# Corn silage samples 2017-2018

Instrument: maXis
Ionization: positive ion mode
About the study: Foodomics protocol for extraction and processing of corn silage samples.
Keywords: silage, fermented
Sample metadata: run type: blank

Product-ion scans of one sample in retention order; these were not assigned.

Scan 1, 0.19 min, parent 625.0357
peaks = {477.9908: 48, 540.0065: 119, 558.0168: 41, 622.0291: 999, 623.0319: 193}

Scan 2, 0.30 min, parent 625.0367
peaks = {477.9900: 47, 540.0070: 125, 622.0285: 999, 623.0316: 188}

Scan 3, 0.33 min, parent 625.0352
peaks = {477.9905: 46, 540.0065: 115, 558.0162: 40, 622.0288: 999, 623.0319: 196}

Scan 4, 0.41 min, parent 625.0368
peaks = {477.9904: 44, 540.0063: 114, 558.0169: 40, 622.0286: 999, 623.0312: 195}

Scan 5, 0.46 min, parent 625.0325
peaks = {477.9906: 47, 540.0067: 122, 558.0173: 41, 622.0289: 999, 623.0316: 196}

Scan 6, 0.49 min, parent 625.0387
peaks = {477.9907: 48, 540.0064: 123, 558.0187: 41, 622.0289: 999, 623.0319: 194}

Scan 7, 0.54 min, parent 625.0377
peaks = {477.9909: 49, 540.0070: 119, 558.0174: 40, 622.0287: 999, 623.0317: 188}

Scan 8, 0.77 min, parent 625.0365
peaks = {477.9904: 42, 540.0063: 122, 558.0168: 40, 622.0287: 999, 623.0313: 196}

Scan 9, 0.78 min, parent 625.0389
peaks = {477.9901: 48, 540.0070: 129, 558.0175: 44, 622.0287: 999, 623.0318: 192}

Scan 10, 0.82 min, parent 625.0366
peaks = {477.9907: 46, 540.0067: 121, 622.0287: 999, 623.0320: 193}

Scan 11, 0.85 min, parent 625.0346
peaks = {477.9905: 47, 540.0064: 125, 558.0176: 44, 622.0288: 999, 623.0319: 191}

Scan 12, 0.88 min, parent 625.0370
peaks = {477.9904: 44, 540.0069: 129, 558.0168: 42, 622.0287: 999, 623.0322: 187}

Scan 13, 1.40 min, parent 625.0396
peaks = {477.9903: 45, 540.0068: 123, 558.0166: 40, 622.0287: 999, 623.0319: 177}

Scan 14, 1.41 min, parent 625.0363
peaks = {477.9901: 46, 540.0071: 119, 558.0181: 42, 622.0291: 999, 623.0315: 197}

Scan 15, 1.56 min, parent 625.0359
peaks = {477.9906: 48, 540.0067: 115, 622.0289: 999, 623.0316: 187}

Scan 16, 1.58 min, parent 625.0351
peaks = {477.9904: 46, 540.0065: 123, 558.0168: 42, 622.0286: 999, 623.0318: 193}

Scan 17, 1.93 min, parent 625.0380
peaks = {477.9906: 52, 540.0064: 129, 622.0287: 999, 623.0318: 188}

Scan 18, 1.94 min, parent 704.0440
peaks = {467.0757: 51, 602.0117: 70, 644.0083: 999, 645.0079: 120}

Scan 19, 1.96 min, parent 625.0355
peaks = {477.9909: 51, 540.0066: 129, 558.0174: 42, 622.0291: 999, 623.0322: 189}

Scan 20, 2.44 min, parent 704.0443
peaks = {80.9496: 46, 513.1361: 50, 602.0211: 105, 644.0098: 999, 645.0199: 96}

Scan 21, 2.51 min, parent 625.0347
peaks = {477.9904: 49, 540.0065: 138, 558.0173: 43, 622.0286: 999, 623.0316: 190}

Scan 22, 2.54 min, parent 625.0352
peaks = {477.9902: 46, 540.0068: 123, 622.0286: 999, 623.0315: 193}

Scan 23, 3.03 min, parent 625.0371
peaks = {477.9909: 46, 540.0067: 126, 622.0291: 999, 623.0320: 191}

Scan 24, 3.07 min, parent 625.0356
peaks = {477.9894: 48, 540.0065: 126, 558.0170: 41, 622.0288: 999, 623.0319: 192}

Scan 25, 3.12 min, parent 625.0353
peaks = {477.9905: 47, 540.0073: 122, 558.0176: 43, 622.0286: 999, 623.0317: 186}

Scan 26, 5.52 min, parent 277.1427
peaks = {115.0760: 59, 123.0805: 105, 139.0752: 61, 149.0241: 62, 173.0529: 167, 201.0484: 999, 202.0491: 109, 219.0590: 376}

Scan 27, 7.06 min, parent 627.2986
peaks = {123.0433: 87, 181.0825: 63, 193.0832: 49, 197.0809: 66, 209.0816: 105, 223.0926: 55, 542.0120: 109, 623.0318: 53, 624.0323: 999, 625.0350: 160}

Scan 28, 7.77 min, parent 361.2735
peaks = {111.0473: 49, 113.0623: 54, 123.0817: 163, 137.0641: 52, 139.0064: 63, 157.0161: 57, 179.1107: 51, 189.0425: 49, 359.2558: 99, 361.2726: 999}

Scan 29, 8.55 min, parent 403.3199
peaks = {97.0669: 61, 123.0420: 91, 123.0789: 90, 137.0615: 65, 139.0069: 59, 179.0689: 54, 181.0858: 54, 197.0790: 92, 253.1094: 67, 403.3199: 999}

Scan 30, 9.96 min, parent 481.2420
peaks = {123.0420: 626, 137.0574: 269, 181.0852: 488, 193.0859: 316, 195.1007: 285, 223.0949: 320, 224.1196: 558, 225.1274: 275, 237.1121: 405, 479.2812: 999}

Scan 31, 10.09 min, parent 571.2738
peaks = {123.0421: 999, 137.0576: 383, 181.0847: 507, 197.0794: 379, 209.0795: 449, 223.0946: 342, 237.1106: 320, 253.1055: 468, 267.1200: 375, 329.1571: 333}

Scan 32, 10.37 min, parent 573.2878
peaks = {123.0427: 999, 137.0584: 580, 195.1000: 363, 197.0795: 435, 209.0799: 298, 237.1098: 471, 267.1236: 299, 295.1548: 300, 311.1496: 397, 329.1578: 501}

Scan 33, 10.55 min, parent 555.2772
peaks = {123.0424: 999, 137.0590: 416, 179.0701: 453, 181.0846: 559, 193.0854: 403, 197.0799: 408, 237.1108: 570, 295.1183: 466, 295.1497: 584, 311.1506: 549}

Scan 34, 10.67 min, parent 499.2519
peaks = {123.0440: 999, 137.0594: 507, 179.0696: 499, 181.0844: 375, 193.0848: 399, 195.1018: 411, 197.0794: 386, 209.0800: 410, 237.1125: 753, 251.1265: 370}

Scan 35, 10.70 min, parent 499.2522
peaks = {123.0433: 999, 123.0802: 372, 137.0586: 569, 181.0844: 571, 193.0842: 356, 195.0996: 533, 197.0793: 583, 209.0802: 364, 237.1111: 686, 295.1524: 344}

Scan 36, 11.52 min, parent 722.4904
peaks = {439.2049: 208, 495.2679: 967, 496.2715: 312, 551.3295: 999, 552.3330: 449, 607.3924: 939, 608.3955: 374, 663.4528: 657, 664.4559: 335, 685.4343: 415}

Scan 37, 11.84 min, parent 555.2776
peaks = {123.0419: 999, 123.0817: 490, 137.0585: 474, 193.0866: 450, 195.0995: 441, 197.0792: 426, 237.1133: 638, 251.1271: 487, 295.1520: 418, 311.1480: 468}

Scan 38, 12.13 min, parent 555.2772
peaks = {123.0427: 694, 137.0582: 505, 181.0840: 929, 193.0858: 456, 209.0797: 522, 237.1117: 999, 251.1249: 402, 295.1154: 542, 295.1531: 539, 311.1463: 593}

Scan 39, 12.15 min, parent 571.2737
peaks = {123.0425: 999, 137.0592: 360, 181.0848: 420, 195.1012: 363, 197.0809: 540, 209.0777: 446, 223.0959: 347, 237.1118: 598, 267.1228: 421, 311.1483: 338}

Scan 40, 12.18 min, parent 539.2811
peaks = {123.0432: 514, 181.0837: 371, 193.0850: 299, 195.1001: 284, 209.0802: 302, 235.1318: 264, 237.1099: 567, 282.2802: 999, 295.1533: 465, 537.2596: 237}

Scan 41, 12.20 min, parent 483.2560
peaks = {123.0426: 738, 179.0703: 443, 181.0843: 506, 195.0994: 324, 209.0804: 721, 223.0965: 485, 235.1333: 330, 237.1118: 999, 251.1258: 310, 295.1544: 330}

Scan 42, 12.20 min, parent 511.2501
peaks = {123.0428: 999, 181.0848: 528, 193.0848: 533, 209.0804: 982, 223.0960: 477, 237.1098: 614, 251.1259: 412, 265.1053: 394, 267.1200: 615, 509.2600: 455}

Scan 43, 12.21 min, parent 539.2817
peaks = {123.0435: 908, 137.0584: 330, 181.0844: 476, 193.0855: 364, 209.0795: 400, 223.0981: 334, 237.1102: 762, 267.1211: 364, 282.2808: 999, 295.1535: 459}

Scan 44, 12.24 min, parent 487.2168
peaks = {123.0431: 803, 137.0586: 459, 181.0846: 461, 195.1001: 224, 197.0808: 508, 209.0799: 999, 211.0978: 263, 223.0960: 371, 267.1194: 254, 283.1154: 303}

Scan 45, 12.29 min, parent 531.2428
peaks = {123.0435: 999, 137.0588: 440, 181.0838: 310, 195.1008: 271, 197.0795: 628, 209.0800: 451, 211.0939: 477, 237.1107: 294, 267.1229: 298, 529.4562: 278}

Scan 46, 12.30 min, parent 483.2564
peaks = {123.0428: 610, 137.0592: 389, 179.0694: 449, 193.0870: 371, 195.0986: 453, 209.0798: 753, 223.0954: 449, 237.1105: 999, 251.1268: 363, 295.1533: 397}

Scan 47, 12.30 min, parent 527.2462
peaks = {123.0432: 999, 137.0589: 445, 181.0856: 535, 193.0862: 290, 195.1001: 295, 197.0802: 312, 209.0809: 791, 237.1109: 450, 267.1206: 411, 283.1156: 391}

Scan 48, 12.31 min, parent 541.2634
peaks = {123.0422: 999, 137.0596: 391, 181.0845: 563, 193.0844: 363, 209.0799: 646, 223.0960: 389, 235.1325: 414, 237.1124: 521, 251.1273: 459, 295.1538: 406}

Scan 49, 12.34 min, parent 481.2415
peaks = {123.0429: 999, 179.0689: 417, 209.0793: 452, 223.0950: 468, 235.1341: 351, 237.1092: 640, 251.1254: 355, 295.1524: 548, 479.2631: 351, 481.2446: 430}

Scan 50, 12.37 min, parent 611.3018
peaks = {123.0424: 999, 137.0586: 478, 181.0851: 512, 195.1017: 460, 209.0804: 716, 237.1118: 764, 295.1547: 623, 311.1472: 717, 323.1489: 534, 609.3365: 492}

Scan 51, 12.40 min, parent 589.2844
peaks = {123.0429: 999, 137.0589: 873, 181.0852: 631, 197.0797: 631, 209.0788: 496, 237.1125: 700, 253.1080: 439, 311.1476: 401, 329.1593: 585, 587.5507: 482}

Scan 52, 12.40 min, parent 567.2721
peaks = {123.0431: 999, 137.0584: 356, 193.0838: 374, 197.0821: 404, 209.0795: 553, 237.1124: 624, 295.1179: 378, 295.1524: 575, 311.1490: 431, 323.1482: 557}

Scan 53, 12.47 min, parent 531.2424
peaks = {123.0429: 999, 137.0583: 472, 179.0698: 238, 181.0860: 378, 193.0852: 330, 197.0790: 454, 209.0802: 327, 237.1120: 291, 271.1150: 283, 529.4603: 242}

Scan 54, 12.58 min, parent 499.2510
peaks = {123.0430: 999, 137.0581: 591, 179.0698: 411, 181.0850: 523, 195.0992: 314, 197.0792: 449, 209.0790: 503, 237.1111: 736, 267.1203: 370, 295.1552: 331}

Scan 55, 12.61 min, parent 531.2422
peaks = {123.0426: 999, 137.0582: 422, 181.0850: 509, 195.1005: 458, 197.0799: 569, 209.0814: 358, 211.0960: 431, 223.0939: 317, 237.1114: 331, 529.4556: 326}

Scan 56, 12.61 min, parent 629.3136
peaks = {123.0435: 999, 137.0584: 773, 193.0847: 408, 195.1013: 419, 197.0791: 566, 209.0797: 602, 237.1105: 576, 267.1196: 419, 323.1473: 636, 329.1577: 886}

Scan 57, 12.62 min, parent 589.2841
peaks = {123.0426: 999, 137.0590: 466, 181.0839: 405, 195.0989: 362, 197.0806: 728, 209.0794: 443, 237.1136: 509, 295.1542: 307, 329.1587: 634, 587.5460: 369}

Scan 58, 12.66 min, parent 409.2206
peaks = {123.0423: 481, 179.0688: 625, 181.0851: 441, 193.0848: 408, 209.0791: 588, 223.0962: 921, 237.1106: 999, 407.2072: 423, 407.2401: 385, 409.2182: 641}

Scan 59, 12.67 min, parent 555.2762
peaks = {123.0432: 999, 137.0585: 356, 179.0705: 322, 181.0844: 474, 195.0989: 348, 197.0791: 331, 237.1128: 679, 251.1268: 343, 295.1505: 332, 311.1465: 385}

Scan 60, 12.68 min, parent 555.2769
peaks = {123.0426: 999, 137.0578: 593, 181.0841: 736, 193.0846: 573, 195.1000: 326, 197.0797: 381, 209.0806: 388, 237.1118: 705, 251.1267: 367, 295.1526: 572}

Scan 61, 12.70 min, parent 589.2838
peaks = {123.0430: 999, 137.0578: 610, 181.0842: 488, 197.0807: 638, 209.0796: 539, 211.0957: 400, 237.1105: 462, 311.1471: 469, 329.1584: 416, 587.5483: 655}

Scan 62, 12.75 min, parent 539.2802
peaks = {123.0427: 999, 181.0842: 665, 193.0864: 699, 197.0802: 504, 209.0797: 740, 223.0951: 502, 235.1322: 448, 237.1117: 864, 251.1267: 507, 295.1534: 547}

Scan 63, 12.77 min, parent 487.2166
peaks = {123.0432: 922, 137.0586: 683, 181.0849: 373, 193.0865: 358, 197.0784: 683, 209.0788: 999, 223.0929: 339, 255.1198: 267, 267.1225: 307, 283.1171: 358}

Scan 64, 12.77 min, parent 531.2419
peaks = {123.0427: 999, 137.0585: 365, 193.0848: 429, 197.0806: 533, 209.0800: 416, 237.1110: 382, 255.1220: 286, 267.1203: 301, 271.1173: 290, 529.4550: 295}

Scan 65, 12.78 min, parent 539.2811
peaks = {123.0424: 999, 179.0705: 472, 181.0852: 488, 193.0851: 525, 209.0794: 590, 235.1308: 353, 237.1118: 847, 251.1266: 428, 277.1420: 364, 295.1525: 518}

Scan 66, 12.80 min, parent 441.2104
peaks = {123.0427: 999, 137.0581: 293, 179.0687: 432, 181.0844: 303, 193.0845: 407, 197.0800: 335, 209.0792: 660, 237.1113: 493, 251.1260: 424, 439.2292: 375}

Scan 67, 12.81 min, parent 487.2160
peaks = {123.0434: 740, 137.0586: 410, 181.0827: 265, 193.0856: 244, 195.1012: 216, 197.0801: 270, 209.0791: 999, 223.0950: 243, 267.1216: 190, 283.1158: 302}

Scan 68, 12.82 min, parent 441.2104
peaks = {123.0426: 999, 137.0586: 393, 181.0846: 345, 193.0858: 328, 197.0804: 374, 209.0791: 430, 235.1319: 320, 237.1116: 706, 251.1261: 336, 295.1523: 372}

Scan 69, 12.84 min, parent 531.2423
peaks = {123.0424: 999, 137.0586: 489, 181.0851: 345, 197.0797: 664, 209.0791: 405, 211.0957: 279, 237.1114: 454, 251.1259: 321, 255.1217: 333, 267.1209: 262}

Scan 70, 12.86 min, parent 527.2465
peaks = {123.0426: 999, 137.0582: 446, 181.0854: 478, 193.0871: 337, 195.1011: 341, 197.0810: 349, 209.0799: 980, 223.0956: 392, 237.1116: 392, 267.1224: 542}

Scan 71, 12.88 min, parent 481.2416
peaks = {123.0429: 999, 137.0588: 347, 179.0694: 485, 193.0854: 376, 195.1006: 412, 209.0804: 387, 223.0954: 590, 235.1303: 422, 237.1108: 902, 481.2421: 460}

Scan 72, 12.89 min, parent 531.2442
peaks = {123.0428: 999, 137.0579: 460, 181.0855: 501, 193.0843: 472, 197.0803: 752, 209.0800: 445, 211.0958: 399, 237.1116: 375, 267.1222: 367, 529.2642: 308}

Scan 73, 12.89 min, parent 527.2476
peaks = {123.0432: 999, 137.0583: 415, 181.0849: 618, 193.0844: 403, 197.0804: 485, 209.0804: 874, 223.0964: 333, 237.1108: 497, 267.1234: 610, 283.1167: 360}

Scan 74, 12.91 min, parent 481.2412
peaks = {123.0432: 999, 137.0584: 415, 177.0906: 390, 179.0697: 406, 181.0857: 549, 193.0854: 420, 195.1012: 398, 209.0803: 438, 223.0941: 399, 237.1102: 930}

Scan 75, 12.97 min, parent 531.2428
peaks = {123.0429: 999, 137.0596: 508, 179.0696: 346, 181.0848: 666, 197.0798: 910, 209.0794: 689, 211.0951: 344, 223.0946: 370, 237.1117: 599, 255.1231: 338}

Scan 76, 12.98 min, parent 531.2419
peaks = {123.0435: 999, 137.0591: 521, 181.0846: 459, 195.1009: 356, 197.0802: 664, 209.0799: 497, 211.0961: 273, 237.1100: 361, 255.1217: 268, 267.1218: 380}

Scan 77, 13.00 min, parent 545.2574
peaks = {123.0428: 999, 137.0587: 423, 181.0842: 285, 193.0856: 264, 197.0796: 624, 209.0796: 855, 211.0940: 296, 237.1108: 295, 267.1212: 420, 283.1178: 363}

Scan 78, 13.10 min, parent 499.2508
peaks = {123.0432: 999, 137.0588: 450, 181.0848: 621, 193.0848: 382, 195.1001: 405, 197.0793: 488, 209.0793: 486, 223.0964: 449, 237.1117: 685, 295.1538: 440}

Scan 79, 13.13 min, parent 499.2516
peaks = {123.0424: 999, 137.0587: 463, 179.0674: 493, 181.0835: 520, 195.1010: 506, 197.0814: 325, 209.0805: 451, 223.0951: 467, 237.1124: 471, 253.1050: 328}

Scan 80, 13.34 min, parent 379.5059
peaks = {115.9604: 999, 125.9895: 117, 133.9710: 319, 172.9890: 133, 186.9669: 112, 204.8929: 136, 229.9183: 119, 245.9401: 127, 254.9276: 112, 373.9730: 116}
